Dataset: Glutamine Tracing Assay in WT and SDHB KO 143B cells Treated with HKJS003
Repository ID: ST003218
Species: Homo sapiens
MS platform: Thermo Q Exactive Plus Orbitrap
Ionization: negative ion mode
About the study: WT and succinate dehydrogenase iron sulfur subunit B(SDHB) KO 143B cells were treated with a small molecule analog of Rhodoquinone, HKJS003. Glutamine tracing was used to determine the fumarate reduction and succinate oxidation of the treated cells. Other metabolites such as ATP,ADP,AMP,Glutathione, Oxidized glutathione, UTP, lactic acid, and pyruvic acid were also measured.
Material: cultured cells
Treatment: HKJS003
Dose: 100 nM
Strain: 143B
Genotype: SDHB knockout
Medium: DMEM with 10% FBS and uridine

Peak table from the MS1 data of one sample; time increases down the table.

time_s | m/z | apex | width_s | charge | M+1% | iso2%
189 | 203.093 | 7.0e4 | 13 | - | - | -
189 | 200.057 | 6.6e4 | 19 | - | - | -
189 | 135.067 | 6.5e4 | 12 | - | - | -
189 | 151.050 | 6.4e4 | 16 | - | - | -
189 | 191.093 | 6.3e4 | 19 | - | - | -
189 | 107.037 | 6.3e4 | 9 | - | - | -
189 | 164.082 | 6.2e4 | 15 | - | - | -
189 | 117.019 | 6.2e4 | 9 | - | - | -
189 | 147.030 | 5.9e4 | 9 | - | - | -
189 | 196.062 | 5.7e4 | 16 | - | - | -
189 | 104.024 | 5.0e4 | 9 | - | - | -
189 | 76.987 | 4.6e4 | 9 | - | - | -
189 | 140.046 | 4.5e4 | 23 | - | - | -
189 | 223.073 | 4.5e4 | 4 | - | - | -
189 | 230.104 | 4.3e4 | 5 | - | - | -
191 | 121.028 | 3.6e5 | 19 | 1 | 8 | -
192 | 135.011 | 1.5e5 | 18 | - | - | -
192 | 142.050 | 5.3e4 | 51 | - | - | -
193 | 89.013 | 5.4e4 | 12 | - | - | -
193 | 159.030 | 4.5e4 | 7 | - | - | -
195 | 105.988 | 3.0e5 | 47 | - | - | -
195 | 144.045 | 8.2e4 | 15 | - | - | -
195 | 146.054 | 6.0e4 | 16 | - | - | -
195 | 158.046 | 5.6e4 | 6 | - | - | -
195 | 177.041 | 5.3e4 | 29 | - | - | -
196 | 101.023 | 2.0e5 | 184 | - | - | -
196 | 76.003 | 1.1e5 | 7 | - | - | -
196 | 95.984 | 5.2e4 | 83 | - | - | -
197 | 241.083 | 1.9e5 | 15 | 1 | 17 | -
198 | 176.020 | 3.0e5 | 13 | 2 | 25 | -
198 | 352.041 | 7.7e4 | 12 | - | - | -
199 | 98.060 | 7.0e4 | 26 | - | - | -
201 | 375.031 | 1.2e5 | 13 | 1 | 23 | -
201 | 304.079 | 5.4e4 | 15 | - | - | -
201 | 144.110 | 4.6e4 | 101 | - | - | -
202 | 176.038 | 3.0e5 | 23 | - | - | -
202 | 121.040 | 2.9e5 | 29 | - | - | -
202 | 136.051 | 2.2e5 | 16 | - | - | -
202 | 202.073 | 1.2e5 | 7 | - | - | -
202 | 116.024 | 9.6e4 | 7 | - | - | -
